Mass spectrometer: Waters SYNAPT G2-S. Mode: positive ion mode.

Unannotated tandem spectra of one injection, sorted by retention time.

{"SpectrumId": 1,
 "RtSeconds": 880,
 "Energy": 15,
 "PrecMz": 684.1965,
 "peakList": {"147.0639": 163,"149.0477": 55,"207.0323": 499,"221.0840": 412,"222.0817": 46,"225.0406": 42,"266.9998": 199,"267.9992": 80,"281.0474": 242,"282.0510": 110,"325.9869": 78,"341.0161": 1000,"342.0100": 88,"342.0169": 291,"343.0090": 62,"343.0193": 148,"355.0683": 491,"356.0698": 72,"357.0671": 104,"359.0222": 45,"400.9859": 129,"401.9800": 83,"429.0869": 503,"430.0874": 245,"431.0833": 97,"432.0871": 43,"611.5640": 51,"684.2000": 217}}

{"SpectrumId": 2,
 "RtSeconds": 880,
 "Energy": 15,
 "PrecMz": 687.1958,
 "peakList": {"147.0681": 229,"149.0452": 413,"207.0315": 560,"209.0270": 211,"223.0862": 226,"267.9991": 197,"268.9989": 172,"324.9817": 189,"341.0169": 592,"342.0245": 396,"343.0111": 1000,"343.0246": 196,"344.0142": 210,"356.0694": 239,"357.0650": 369,"358.9025": 167,"359.0333": 329,"384.9591": 182,"388.9146": 170,"403.6649": 199,"429.0800": 285,"430.0826": 176,"431.0888": 384,"432.0851": 231,"637.2275": 179,"650.3754": 170,"670.3162": 253,"687.1902": 340}}

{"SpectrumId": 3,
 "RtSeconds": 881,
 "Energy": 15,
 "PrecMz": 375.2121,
 "peakList": {"100.0769": 307,"134.0952": 621,"136.1092": 216,"181.1264": 541,"190.1600": 487,"195.8900": 203,"223.1351": 406,"229.0186": 203,"232.1154": 878,"243.1835": 648,"253.1543": 378,"268.0015": 1000,"285.1460": 892,"286.0099": 459,"287.2354": 297,"294.1758": 203,"301.1833": 487,"318.8783": 392,"319.2021": 959,"324.9854": 270,"326.2062": 216,"326.9630": 284,"348.1594": 662,"357.2734": 189,"359.1656": 946,"360.2519": 297,"365.1800": 297,"375.2137": 840}}

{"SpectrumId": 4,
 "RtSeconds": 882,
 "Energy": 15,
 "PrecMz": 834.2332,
 "peakList": {"115.0390": 488,"147.0656": 449,"207.0336": 458,"221.0833": 436,"267.9964": 357,"281.0005": 304,"281.0488": 869,"282.0460": 280,"283.0457": 216,"326.9653": 237,"334.1522": 225,"341.0157": 353,"342.0134": 259,"355.0666": 1000,"356.0595": 375,"356.0695": 628,"357.0677": 827,"409.2214": 240,"435.0153": 299,"437.7635": 242,"455.7972": 229,"515.4012": 208,"560.3766": 222,"563.4963": 237,"673.6082": 373,"705.2014": 255,"721.2692": 295,"756.6049": 235}}

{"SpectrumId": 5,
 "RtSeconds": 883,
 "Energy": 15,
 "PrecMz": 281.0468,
 "peakList": {"105.0707": 359,"109.0477": 130,"111.1150": 266,"120.0799": 156,"126.0550": 131,"126.0945": 135,"164.9758": 122,"166.0258": 110,"173.0702": 118,"178.9650": 105,"190.9946": 127,"191.0683": 215,"196.9750": 160,"198.9208": 165,"206.0823": 1000,"213.0274": 173,"213.1135": 257,"236.1446": 207,"239.1368": 173,"240.1220": 118,"241.9416": 194,"248.9876": 169,"263.0328": 139,"263.0448": 215,"263.1710": 253,"265.1349": 156,"267.0012": 160,"273.9606": 114}}

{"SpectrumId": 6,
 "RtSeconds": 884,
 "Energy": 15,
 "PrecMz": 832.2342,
 "peakList": {"147.0665": 171,"207.0317": 256,"221.0845": 542,"222.0862": 54,"266.9987": 285,"268.0009": 68,"281.0499": 663,"282.0498": 158,"283.0532": 76,"326.9633": 88,"341.0174": 147,"342.0164": 105,"343.0197": 63,"355.0681": 1000,"356.0675": 326,"357.0665": 241,"400.9869": 146,"415.0331": 68,"416.0375": 125,"417.0359": 56,"429.0906": 83,"600.8957": 53,"652.7366": 51,"661.2645": 65,"705.2828": 63,"711.5892": 90,"725.0940": 60,"832.2272": 280}}

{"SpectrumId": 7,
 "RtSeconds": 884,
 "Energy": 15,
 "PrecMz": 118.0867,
 "peakList": {"102.6735": 277,"118.0853": 1000}}

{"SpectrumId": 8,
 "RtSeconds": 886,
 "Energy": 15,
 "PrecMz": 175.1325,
 "peakList": {"103.0851": 264,"104.9492": 326,"113.0916": 171,"113.9743": 171,"119.0671": 504,"119.9424": 194,"126.8874": 287,"133.8519": 1000,"137.9691": 147,"138.9521": 184,"138.9792": 380,"143.9485": 473,"147.0639": 186,"148.0383": 225,"149.1065": 209,"150.8789": 147,"152.0215": 248,"156.9802": 442,"157.0974": 333,"160.1016": 364,"161.8326": 434,"162.0897": 208,"162.0931": 476,"163.0341": 481,"163.1021": 178,"163.1701": 248,"171.8792": 194,"172.0311": 240}}

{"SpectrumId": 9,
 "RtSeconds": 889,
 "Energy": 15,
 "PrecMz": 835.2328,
 "peakList": {"147.0649": 430,"149.0605": 341,"207.0354": 322,"221.0834": 293,"222.0882": 323,"223.0824": 379,"266.9955": 502,"268.0041": 300,"268.9978": 441,"281.0498": 1000,"282.0504": 502,"283.0477": 583,"341.0141": 404,"342.0157": 380,"343.0193": 391,"355.0710": 457,"356.0684": 631,"357.0635": 617,"358.0674": 298,"416.0318": 351,"496.1128": 218,"612.7698": 256,"665.3389": 350,"693.8211": 262,"731.7361": 338,"772.6415": 540,"835.2231": 236,"835.2355": 638}}

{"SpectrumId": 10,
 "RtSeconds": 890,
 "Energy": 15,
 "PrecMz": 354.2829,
 "peakList": {"103.0756": 1000,"106.0620": 445,"121.0773": 335,"124.1269": 416,"124.9255": 312,"125.1390": 538,"139.1790": 699,"158.2054": 532,"161.0997": 503,"174.7901": 353,"176.7992": 491,"202.0849": 306,"206.2023": 457,"212.1520": 387,"220.2553": 306,"221.0183": 283,"237.1829": 676,"261.9103": 468,"263.1370": 422,"266.9969": 665,"290.8814": 387,"291.7135": 376,"297.1597": 439,"305.9443": 410,"311.6753": 422,"314.6947": 295,"324.9835": 670,"339.9106": 387}}

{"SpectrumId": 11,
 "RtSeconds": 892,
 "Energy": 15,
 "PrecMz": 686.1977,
 "peakList": {"147.0647": 251,"148.0656": 132,"149.0432": 283,"207.0326": 559,"208.0337": 158,"209.0295": 151,"221.0817": 340,"222.0853": 245,"222.0910": 171,"223.0883": 138,"266.9987": 321,"267.9985": 194,"281.0505": 397,"325.9879": 159,"341.0152": 855,"342.0179": 1000,"343.0117": 552,"344.0166": 198,"346.0019": 183,"355.0681": 534,"357.0691": 447,"429.0880": 240,"430.0864": 657,"431.0843": 390,"432.0833": 392,"518.2746": 180,"594.2492": 282,"686.1970": 388}}

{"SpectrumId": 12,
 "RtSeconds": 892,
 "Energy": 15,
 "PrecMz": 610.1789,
 "peakList": {"147.0659": 508,"149.0439": 152,"205.0483": 91,"207.0308": 152,"221.0830": 725,"222.0795": 168,"222.0873": 127,"223.0833": 231,"250.9663": 147,"255.2302": 109,"265.0222": 110,"266.9987": 604,"267.9977": 199,"268.9931": 158,"281.0508": 936,"282.0529": 190,"283.0496": 262,"326.9641": 344,"341.0202": 197,"355.0670": 1000,"356.0673": 680,"357.0676": 330,"400.9783": 299,"400.9867": 107,"401.9853": 324,"402.9842": 100,"575.2098": 116,"610.1782": 124}}

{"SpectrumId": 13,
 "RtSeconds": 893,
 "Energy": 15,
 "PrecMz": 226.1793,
 "peakList": {"101.9263": 619,"115.0553": 566,"122.0701": 566,"132.8626": 283,"133.0647": 868,"135.0621": 490,"135.0784": 660,"143.0752": 773,"148.1041": 755,"149.1332": 679,"153.0717": 582,"154.0873": 566,"157.0882": 642,"165.8804": 358,"172.1132": 283,"179.1258": 302,"184.0741": 1000,"189.0529": 698,"192.9799": 943,"194.0620": 340,"209.1483": 321,"210.0937": 601,"210.0992": 440,"211.9887": 849,"213.1885": 340}}

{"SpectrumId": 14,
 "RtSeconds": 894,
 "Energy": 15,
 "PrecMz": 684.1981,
 "peakList": {"147.0655": 318,"207.0312": 442,"208.0354": 75,"221.0838": 454,"223.0786": 100,"225.0437": 94,"266.9980": 371,"267.9981": 115,"281.0453": 106,"281.0529": 338,"283.0508": 61,"324.9830": 168,"326.9633": 76,"341.0167": 1000,"342.0202": 338,"343.0144": 258,"355.0672": 342,"356.0685": 220,"377.8331": 68,"400.9810": 112,"400.9908": 71,"429.0863": 601,"430.0896": 352,"431.0832": 173,"475.0066": 89,"504.3279": 65,"675.3083": 71,"684.2001": 258}}

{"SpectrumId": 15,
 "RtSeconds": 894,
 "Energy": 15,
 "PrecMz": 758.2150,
 "peakList": {"147.0655": 227,"149.0439": 91,"207.0313": 178,"221.0837": 314,"222.0849": 77,"223.0808": 48,"266.9976": 75,"281.0495": 1000,"282.0499": 326,"282.0558": 95,"283.0455": 121,"326.9666": 135,"341.0157": 458,"342.0129": 94,"342.0213": 68,"355.0610": 56,"355.0705": 188,"356.0747": 41,"415.0344": 212,"416.0371": 62,"429.0851": 164,"430.0845": 89,"431.0821": 65,"503.1050": 181,"504.1046": 104,"505.1050": 48,"707.3775": 66,"758.2174": 175}}

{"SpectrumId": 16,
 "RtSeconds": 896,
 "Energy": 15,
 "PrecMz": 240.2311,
 "peakList": {"110.0856": 477,"116.0599": 216,"119.0000": 170,"121.1014": 294,"138.9521": 117,"147.0670": 196,"153.1013": 144,"155.0873": 216,"156.0687": 216,"180.0895": 235,"181.1792": 170,"183.0492": 157,"188.1405": 157,"189.9917": 91,"190.9957": 98,"205.1046": 235,"222.0884": 105,"225.0723": 190,"225.1705": 196,"227.1260": 190,"240.2303": 1000}}

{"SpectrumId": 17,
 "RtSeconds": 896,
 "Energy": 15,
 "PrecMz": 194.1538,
 "peakList": {"107.0488": 893,"120.0774": 230,"124.0878": 628,"132.0807": 124,"135.0435": 504,"137.1090": 319,"138.0545": 381,"138.9535": 1000,"141.1045": 442,"150.0995": 381,"152.0647": 203,"156.9627": 319,"158.0693": 168,"161.0746": 319,"168.1234": 248,"180.0836": 265,"194.1545": 761}}

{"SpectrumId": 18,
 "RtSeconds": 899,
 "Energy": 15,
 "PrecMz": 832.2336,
 "peakList": {"108.9312": 75,"113.0782": 67,"129.9420": 68,"147.0659": 201,"149.0445": 86,"182.1098": 68,"207.0318": 292,"221.0855": 658,"222.0821": 68,"266.9971": 369,"268.0033": 123,"281.0494": 777,"282.0503": 216,"326.9640": 187,"341.0160": 545,"355.0688": 1000,"356.0672": 266,"357.0675": 345,"400.9814": 136,"415.0373": 170,"424.4621": 82,"429.0874": 142,"430.0880": 67,"434.7595": 142,"503.1042": 82,"594.6420": 71,"739.2992": 69,"832.2262": 155}}

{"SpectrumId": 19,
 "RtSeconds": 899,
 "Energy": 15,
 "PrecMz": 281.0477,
 "peakList": {"102.9446": 817,"106.0295": 269,"130.0641": 279,"148.0970": 644,"149.0717": 336,"158.9789": 442,"164.0645": 269,"166.0621": 346,"174.0549": 356,"182.9115": 385,"198.9163": 567,"200.9106": 317,"203.1310": 548,"205.1457": 1000,"206.9994": 381,"212.0042": 298,"223.0599": 289,"227.0722": 317,"233.7620": 404,"237.1705": 298,"240.9463": 260,"248.1404": 298,"248.9844": 689,"248.9919": 645,"249.9917": 356,"250.9684": 539,"265.1906": 327,"269.9700": 231}}

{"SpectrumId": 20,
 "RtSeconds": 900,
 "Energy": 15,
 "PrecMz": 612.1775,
 "peakList": {"137.1340": 132,"147.0634": 178,"221.0813": 122,"222.0830": 132,"257.0990": 232,"261.1302": 184,"266.9982": 164,"267.9992": 511,"268.9922": 235,"281.0495": 417,"283.0452": 225,"283.0518": 136,"285.0068": 136,"343.0412": 115,"355.0715": 175,"356.0616": 190,"356.0698": 228,"357.0671": 1000,"358.0769": 153,"369.2925": 144,"387.2118": 125,"387.9282": 218,"402.9764": 127,"403.9897": 141,"418.0314": 122,"513.2709": 261,"528.2143": 206,"585.9048": 161}}

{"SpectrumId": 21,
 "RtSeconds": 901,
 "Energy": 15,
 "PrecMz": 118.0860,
 "peakList": {"100.0203": 345,"100.1927": 255,"118.0867": 1000}}

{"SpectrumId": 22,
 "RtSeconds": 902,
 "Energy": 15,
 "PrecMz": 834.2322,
 "peakList": {"147.0640": 180,"207.0314": 228,"209.0299": 131,"221.0833": 407,"222.0842": 172,"223.0778": 196,"266.9954": 372,"281.0484": 1000,"282.0463": 240,"282.0526": 328,"283.0448": 187,"293.6996": 121,"332.1539": 139,"341.0159": 335,"342.0127": 156,"342.0199": 120,"355.0686": 898,"356.0704": 813,"357.0663": 599,"358.0671": 144,"366.4372": 126,"416.0356": 218,"430.0849": 168,"431.0833": 147,"448.4134": 135,"646.3972": 119,"834.2272": 257,"834.2437": 229}}

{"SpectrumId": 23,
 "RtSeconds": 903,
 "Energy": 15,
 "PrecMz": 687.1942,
 "peakList": {"147.0664": 310,"207.0262": 152,"207.0308": 235,"210.0262": 170,"221.0861": 246,"222.0821": 153,"223.0835": 465,"268.9979": 248,"281.0462": 531,"284.0494": 164,"324.9832": 160,"341.0185": 915,"342.0190": 1000,"343.0034": 179,"343.0120": 645,"344.0116": 548,"345.0147": 292,"356.0672": 557,"357.0647": 843,"402.9838": 284,"429.0844": 635,"431.0835": 975,"431.0934": 273,"432.0816": 192,"475.2281": 181,"519.9421": 159,"681.8160": 161,"687.2040": 335}}

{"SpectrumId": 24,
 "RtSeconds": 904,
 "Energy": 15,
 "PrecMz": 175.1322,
 "peakList": {"105.0714": 1000,"130.0639": 600,"133.0671": 400,"138.9532": 692,"158.0267": 323,"166.0905": 215,"170.0984": 385,"173.0779": 461}}

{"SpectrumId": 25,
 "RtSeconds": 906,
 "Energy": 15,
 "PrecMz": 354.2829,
 "peakList": {"102.0984": 219,"103.0750": 583,"109.0595": 672,"111.9610": 417,"114.0227": 234,"119.8925": 250,"143.1527": 302,"159.9935": 234,"185.2139": 302,"189.1951": 339,"197.0109": 385,"219.2601": 365,"223.2787": 292,"233.0399": 219,"236.2055": 229,"252.9656": 271,"254.8340": 302,"257.2039": 245,"262.8111": 234,"266.9975": 1000,"289.7929": 370,"317.9066": 250,"329.2881": 214,"330.8046": 281,"335.7840": 318,"336.6818": 219,"339.1378": 245,"350.8313": 266}}

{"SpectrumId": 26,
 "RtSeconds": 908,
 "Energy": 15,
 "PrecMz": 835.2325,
 "peakList": {"147.0649": 215,"147.0682": 102,"149.0468": 82,"221.0834": 601,"222.0844": 146,"223.0797": 138,"266.9976": 194,"267.9973": 128,"268.9978": 85,"281.0514": 722,"282.0516": 507,"283.0468": 433,"283.0551": 124,"299.0580": 131,"326.9649": 100,"341.0157": 299,"342.0165": 193,"343.0092": 123,"343.0204": 125,"355.0685": 743,"356.0679": 733,"357.0647": 1000,"358.0666": 182,"430.0844": 101,"431.0794": 92,"769.6282": 86,"835.2272": 130,"835.2443": 171}}

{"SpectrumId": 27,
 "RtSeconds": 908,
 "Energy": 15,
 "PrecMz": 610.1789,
 "peakList": {"147.0666": 312,"149.0466": 55,"221.0841": 368,"222.0875": 106,"223.0859": 69,"250.9658": 57,"252.9648": 64,"265.0191": 110,"266.9973": 507,"268.0000": 98,"268.9940": 55,"281.0497": 449,"282.0504": 141,"285.0049": 62,"299.0598": 59,"326.9712": 59,"327.9640": 84,"355.0682": 1000,"356.0631": 217,"356.0717": 258,"357.0658": 240,"391.2859": 69,"400.9851": 136,"401.9806": 85,"402.9844": 99,"416.0404": 56,"417.0380": 70,"610.1778": 62}}

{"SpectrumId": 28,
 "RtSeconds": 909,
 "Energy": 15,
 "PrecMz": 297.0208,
 "peakList": {"112.0777": 966,"122.0627": 325,"124.0776": 354,"140.0686": 478,"143.0838": 439,"152.0735": 382,"180.1759": 392,"192.0039": 277,"198.1154": 344,"198.9915": 478,"206.1192": 363,"206.1378": 411,"206.9733": 335,"208.2025": 373,"224.8851": 402,"241.9573": 344,"246.9851": 287,"248.9852": 695,"248.9912": 641,"250.9676": 746,"253.1983": 516,"254.9238": 287,"265.0127": 355,"265.0184": 1000,"267.0152": 306,"281.0485": 363,"281.0552": 322,"282.0538": 621}}

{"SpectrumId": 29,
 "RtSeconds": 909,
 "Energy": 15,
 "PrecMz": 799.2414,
 "peakList": {"284.9380": 250,"304.1156": 1000,"403.4544": 250,"405.0232": 241,"444.3808": 302,"448.1884": 388,"461.2544": 276,"539.2906": 259,"553.5184": 354,"556.2030": 250,"582.8037": 284,"584.2404": 267,"613.2695": 319,"675.5581": 466,"677.3199": 284,"678.3254": 259,"689.5634": 198,"695.8818": 500,"697.9271": 431,"701.8032": 405,"712.5367": 241,"729.6719": 474,"737.3591": 267,"749.4283": 216,"767.8496": 328,"769.6493": 517,"774.5015": 224,"774.6171": 293}}

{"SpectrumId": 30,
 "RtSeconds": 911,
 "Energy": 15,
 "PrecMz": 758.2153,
 "peakList": {"147.0653": 213,"148.0666": 35,"149.0450": 102,"207.0317": 245,"221.0839": 283,"222.0825": 42,"225.0424": 40,"266.9976": 113,"281.0500": 1000,"282.0510": 302,"283.0465": 142,"299.0584": 67,"324.9881": 37,"326.9654": 155,"327.9667": 62,"341.0163": 514,"342.0176": 172,"343.0148": 122,"355.0679": 150,"356.0680": 52,"400.9793": 39,"415.0335": 128,"416.0313": 45,"429.0855": 173,"430.0867": 116,"503.1032": 122,"504.1064": 64,"758.2153": 197}}

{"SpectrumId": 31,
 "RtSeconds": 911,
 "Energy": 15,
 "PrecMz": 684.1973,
 "peakList": {"147.0660": 198,"149.0456": 84,"207.0318": 327,"208.0331": 60,"221.0827": 404,"222.0836": 130,"223.0772": 64,"266.9967": 315,"268.0015": 101,"281.0481": 166,"281.0545": 118,"282.0490": 85,"285.0071": 45,"324.9846": 180,"325.9833": 69,"341.0154": 1000,"342.0181": 364,"343.0143": 158,"355.0670": 446,"356.0670": 106,"357.0667": 107,"359.0247": 89,"400.9832": 119,"429.0869": 501,"430.0782": 56,"430.0877": 166,"431.0841": 211,"684.1968": 187}}

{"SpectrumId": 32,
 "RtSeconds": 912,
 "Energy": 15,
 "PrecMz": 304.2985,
 "peakList": {"121.1026": 121,"148.0747": 102,"149.0825": 106,"154.0375": 85,"169.0428": 111,"175.1452": 135,"176.0915": 82,"178.9649": 87,"179.0022": 119,"180.9904": 80,"201.1494": 87,"207.1110": 70,"212.2348": 1000,"212.2397": 271,"213.2405": 237,"216.0972": 138,"232.1334": 77,"233.1522": 75,"242.1563": 201,"249.0497": 121,"250.1103": 94,"250.9615": 73,"253.9439": 94,"269.9772": 189,"272.1629": 85,"288.1573": 123,"291.1497": 133,"304.2952": 903}}

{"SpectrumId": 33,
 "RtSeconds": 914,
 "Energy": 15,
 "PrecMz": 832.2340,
 "peakList": {"147.0658": 134,"149.0448": 47,"207.0316": 152,"221.0835": 410,"222.0842": 122,"266.9975": 264,"281.0503": 677,"282.0462": 56,"282.0517": 182,"283.0472": 97,"324.9857": 37,"326.9650": 146,"327.9651": 51,"341.0160": 306,"342.0174": 66,"343.0160": 45,"355.0680": 1000,"356.0685": 303,"357.0645": 162,"357.0728": 38,"396.4823": 54,"400.9821": 117,"415.0332": 126,"416.0345": 40,"429.0850": 95,"430.0863": 50,"503.1037": 37,"832.2318": 196}}

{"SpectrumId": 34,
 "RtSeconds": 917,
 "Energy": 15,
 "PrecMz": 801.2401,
 "peakList": {"133.0860": 808,"163.1467": 370,"184.0767": 767,"248.7827": 452,"293.1589": 575,"349.1421": 315,"350.6614": 329,"400.7771": 315,"419.1454": 767,"477.0048": 959,"493.3654": 384,"519.4025": 973,"522.8984": 493,"554.6881": 630,"578.7481": 315,"613.9522": 343,"614.2515": 726,"623.2654": 466,"628.2202": 397,"630.6792": 438,"640.2831": 1000,"641.7697": 671,"658.7584": 493,"699.6006": 616,"714.9575": 425,"749.2983": 493,"773.6430": 452,"799.6138": 411}}

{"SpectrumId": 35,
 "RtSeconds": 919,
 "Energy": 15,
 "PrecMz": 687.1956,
 "peakList": {"147.0655": 301,"207.0295": 225,"207.0345": 131,"208.0299": 188,"209.0296": 150,"221.0859": 144,"222.0835": 212,"223.0811": 165,"267.0002": 264,"268.9935": 233,"282.0515": 192,"283.0457": 152,"328.2529": 228,"341.0149": 831,"342.0128": 221,"342.0217": 273,"343.0163": 768,"344.0154": 227,"355.0701": 276,"357.0688": 239,"358.0677": 244,"376.7997": 134,"401.9849": 191,"429.0883": 165,"430.0858": 456,"431.0727": 148,"431.0860": 1000,"432.0755": 207}}

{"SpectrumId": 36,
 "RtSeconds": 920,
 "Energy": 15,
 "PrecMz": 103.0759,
 "peakList": {"102.7476": 1000}}

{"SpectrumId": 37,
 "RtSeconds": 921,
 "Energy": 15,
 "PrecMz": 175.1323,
 "peakList": {"103.0172": 1000,"120.9393": 174,"121.0908": 90,"122.0628": 180,"122.0830": 102,"131.0467": 138,"131.0711": 144,"132.0556": 240,"134.0725": 150,"136.0193": 437,"140.9377": 144,"142.9924": 90,"143.0697": 204,"146.0854": 150,"156.9606": 120,"158.9512": 156,"161.0247": 281,"163.0975": 90}}

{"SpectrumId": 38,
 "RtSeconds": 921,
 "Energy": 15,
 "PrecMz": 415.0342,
 "peakList": {"102.9615": 58,"138.0934": 72,"147.0660": 131,"152.0701": 70,"176.0676": 129,"232.0873": 107,"242.7922": 101,"247.8653": 66,"265.0691": 56,"278.2851": 62,"291.1062": 64,"320.8439": 58,"325.3985": 121,"326.9647": 830,"327.9684": 539,"328.9634": 204,"329.9610": 101,"344.9619": 68,"346.2430": 1000,"349.7293": 66,"370.9406": 62,"371.9314": 70,"377.6978": 70,"378.4044": 68,"384.9480": 112,"399.0066": 87,"400.9810": 117,"401.9831": 60}}

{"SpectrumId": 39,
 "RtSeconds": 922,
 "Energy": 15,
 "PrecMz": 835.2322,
 "peakList": {"147.0645": 228,"149.0461": 145,"207.0317": 173,"221.0839": 546,"222.0839": 437,"223.0806": 320,"266.9980": 433,"267.9980": 209,"268.0044": 89,"268.9951": 315,"281.0506": 950,"282.0503": 571,"283.0492": 528,"307.7103": 541,"326.9689": 140,"328.9625": 152,"341.0168": 313,"342.0164": 194,"343.0128": 226,"355.0681": 922,"356.0689": 554,"357.0649": 1000,"358.0687": 162,"402.9738": 118,"402.9862": 111,"816.2422": 193,"835.2206": 122,"835.2343": 348}}

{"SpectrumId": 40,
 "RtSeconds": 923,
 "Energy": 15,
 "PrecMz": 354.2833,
 "peakList": {"103.0747": 556,"141.0717": 119,"174.1415": 233,"178.9620": 97,"200.1087": 117,"209.1127": 103,"209.9136": 119,"222.9319": 100,"236.9463": 86,"238.1623": 119,"243.8232": 108,"247.9384": 128,"250.9700": 692,"251.9708": 111,"266.0128": 117,"266.9986": 1000,"267.9996": 134,"268.0046": 132,"268.9807": 111,"304.1169": 128,"324.9807": 279,"324.9889": 166,"325.9889": 86,"339.1786": 158,"340.1840": 94,"341.0206": 214,"342.1579": 86,"346.4241": 86}}

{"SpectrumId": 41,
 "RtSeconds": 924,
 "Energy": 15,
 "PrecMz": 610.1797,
 "peakList": {"147.0661": 148,"149.0629": 43,"207.0340": 83,"221.0837": 537,"222.0824": 40,"250.9668": 90,"265.0185": 97,"266.9976": 780,"267.9991": 169,"268.9800": 39,"268.9951": 100,"281.0505": 482,"282.0540": 88,"282.1109": 30,"283.0518": 67,"285.0083": 55,"326.9667": 65,"327.9709": 34,"355.0674": 1000,"356.0686": 378,"357.0659": 89,"400.9811": 230,"401.9834": 207,"402.9815": 77,"415.0364": 95,"496.3797": 38,"604.7871": 34,"610.1813": 96}}

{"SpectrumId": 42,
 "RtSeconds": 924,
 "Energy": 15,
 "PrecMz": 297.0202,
 "peakList": {"132.0832": 81,"161.1051": 73,"174.8634": 108,"186.1142": 93,"187.8022": 95,"191.0051": 210,"202.9989": 137,"207.0098": 83,"210.0601": 115,"210.0770": 95,"227.1332": 95,"240.2455": 78,"242.8806": 110,"248.9865": 1000,"249.9881": 198,"250.9671": 264,"251.0014": 166,"252.9414": 112,"265.0193": 142,"265.0270": 150,"267.0203": 181,"267.0379": 164,"270.9537": 86,"279.1716": 142,"280.1909": 95,"280.9808": 117,"281.0514": 895,"283.0266": 120}}

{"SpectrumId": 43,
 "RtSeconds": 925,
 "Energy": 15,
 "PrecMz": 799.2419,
 "peakList": {"135.0854": 898,"161.1070": 739,"184.0734": 812,"221.0806": 971,"339.2861": 768,"339.9768": 710,"341.0197": 841,"397.3626": 725,"415.1315": 449,"440.8108": 536,"568.3024": 565,"579.2128": 493,"605.1342": 565,"616.6082": 942,"645.6310": 478,"665.2871": 710,"671.6496": 609,"676.3355": 536,"723.6350": 464,"728.5466": 478,"755.3299": 1000,"759.7391": 667,"771.6228": 464,"771.6404": 478,"785.9528": 449,"789.9941": 884,"797.5595": 942,"797.6592": 841}}

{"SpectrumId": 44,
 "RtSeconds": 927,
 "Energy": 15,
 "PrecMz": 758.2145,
 "peakList": {"147.0658": 263,"149.0440": 48,"207.0315": 188,"221.0831": 271,"222.0829": 70,"223.0786": 36,"265.0194": 42,"266.9963": 130,"281.0492": 1000,"282.0512": 243,"283.0475": 117,"324.9833": 49,"326.9638": 139,"341.0161": 454,"342.0158": 87,"343.0156": 70,"355.0680": 158,"356.0692": 62,"400.9831": 37,"415.0346": 143,"416.0347": 79,"429.0861": 151,"430.0877": 84,"503.0982": 52,"503.1072": 76,"504.1042": 69,"505.1029": 32,"758.2167": 187}}

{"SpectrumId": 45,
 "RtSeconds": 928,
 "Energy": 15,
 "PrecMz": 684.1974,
 "peakList": {"147.0652": 192,"148.0663": 56,"149.0444": 79,"207.0321": 344,"208.0312": 70,"221.0846": 536,"222.0872": 58,"223.0795": 55,"266.9981": 471,"267.9982": 84,"281.0489": 280,"282.0494": 79,"324.9832": 134,"341.0156": 1000,"342.0143": 333,"343.0135": 182,"344.0200": 61,"355.0681": 332,"356.0686": 116,"357.0680": 68,"357.0769": 39,"359.0260": 90,"400.9831": 167,"401.9825": 40,"429.0857": 652,"430.0870": 371,"431.0846": 141,"684.1965": 190}}

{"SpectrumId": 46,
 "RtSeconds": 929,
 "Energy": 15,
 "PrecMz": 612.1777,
 "peakList": {"147.0685": 121,"151.0451": 163,"207.0298": 93,"221.0831": 961,"222.0880": 203,"223.0822": 91,"266.9974": 593,"267.9995": 331,"268.9944": 216,"281.0496": 275,"282.0482": 255,"283.0464": 284,"284.0461": 186,"286.0089": 105,"326.9645": 289,"327.9606": 129,"328.9702": 91,"339.2815": 148,"355.0665": 627,"356.0693": 578,"357.0664": 1000,"358.0628": 113,"401.9872": 383,"402.9705": 112,"402.9812": 127,"469.7963": 104,"506.1933": 94,"612.1800": 131}}

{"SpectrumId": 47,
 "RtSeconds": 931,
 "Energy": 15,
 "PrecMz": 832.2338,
 "peakList": {"147.0662": 219,"207.0329": 148,"221.0842": 527,"222.0850": 110,"223.0824": 47,"266.9994": 384,"267.9984": 97,"281.0494": 606,"282.0520": 191,"283.0495": 81,"324.9834": 44,"326.9642": 128,"341.0160": 315,"342.0153": 100,"343.0178": 47,"355.0686": 1000,"356.0692": 438,"357.0647": 137,"357.0726": 76,"400.9823": 103,"401.9852": 48,"412.1084": 46,"415.0370": 92,"429.0865": 95,"430.0891": 44,"503.1050": 75,"504.1052": 48,"832.2314": 236}}

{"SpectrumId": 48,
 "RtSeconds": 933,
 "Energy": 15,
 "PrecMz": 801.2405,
 "peakList": {"147.0650": 269,"184.0755": 131,"250.2484": 224,"306.1848": 135,"344.0079": 127,"353.1864": 143,"390.7114": 216,"395.8763": 106,"404.9702": 118,"413.1931": 155,"416.0625": 106,"426.2462": 135,"429.0882": 106,"432.3813": 155,"458.7473": 151,"460.8457": 241,"475.0049": 188,"491.9599": 1000,"531.4213": 278,"556.8925": 122,"572.6966": 143,"590.6596": 159,"632.7453": 110,"742.7372": 200,"767.3831": 118,"773.6103": 122,"783.3578": 278,"799.6611": 110}}

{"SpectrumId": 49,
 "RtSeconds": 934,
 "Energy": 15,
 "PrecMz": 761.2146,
 "peakList": {"147.0666": 310,"207.0293": 126,"221.0852": 323,"223.0804": 197,"267.3118": 167,"281.0496": 1000,"282.0496": 625,"283.0472": 906,"284.0508": 276,"328.9632": 174,"341.0102": 125,"341.0179": 232,"342.0176": 334,"343.0138": 649,"344.0134": 167,"355.0694": 137,"355.6987": 238,"357.0668": 191,"366.9115": 591,"402.4685": 352,"407.8760": 284,"415.0394": 141,"417.0292": 259,"429.0819": 130,"431.0840": 273,"505.0943": 131,"505.1061": 178,"761.2084": 274}}

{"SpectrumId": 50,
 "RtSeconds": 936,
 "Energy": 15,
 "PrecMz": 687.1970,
 "peakList": {"147.0630": 115,"149.0445": 251,"149.0625": 160,"207.0322": 342,"208.0335": 136,"209.0309": 200,"221.0832": 163,"223.0806": 168,"225.0422": 115,"267.0002": 108,"268.9941": 175,"281.0473": 124,"282.0529": 139,"341.0142": 587,"342.0162": 524,"343.0134": 1000,"344.0103": 215,"345.0064": 105,"356.0615": 95,"356.0699": 138,"357.0652": 399,"402.9734": 142,"420.9956": 96,"429.0814": 141,"430.0906": 144,"431.0850": 556,"432.0829": 387,"687.2040": 111}}

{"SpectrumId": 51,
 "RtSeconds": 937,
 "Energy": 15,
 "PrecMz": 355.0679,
 "peakList": {"103.0768": 97,"106.0728": 123,"107.0723": 108,"120.9818": 140,"171.0668": 90,"238.9656": 86,"250.9616": 203,"250.9686": 393,"252.9672": 120,"252.9761": 203,"266.9973": 1000,"267.9953": 235,"268.9731": 88,"268.9940": 121,"269.0016": 322,"281.9927": 142,"285.0115": 144,"287.2455": 112,"313.2159": 103,"324.9837": 319,"324.9903": 130,"326.9608": 354,"326.9685": 374,"327.0028": 183,"339.1891": 142,"341.0161": 219,"344.9663": 101,"355.0650": 222}}
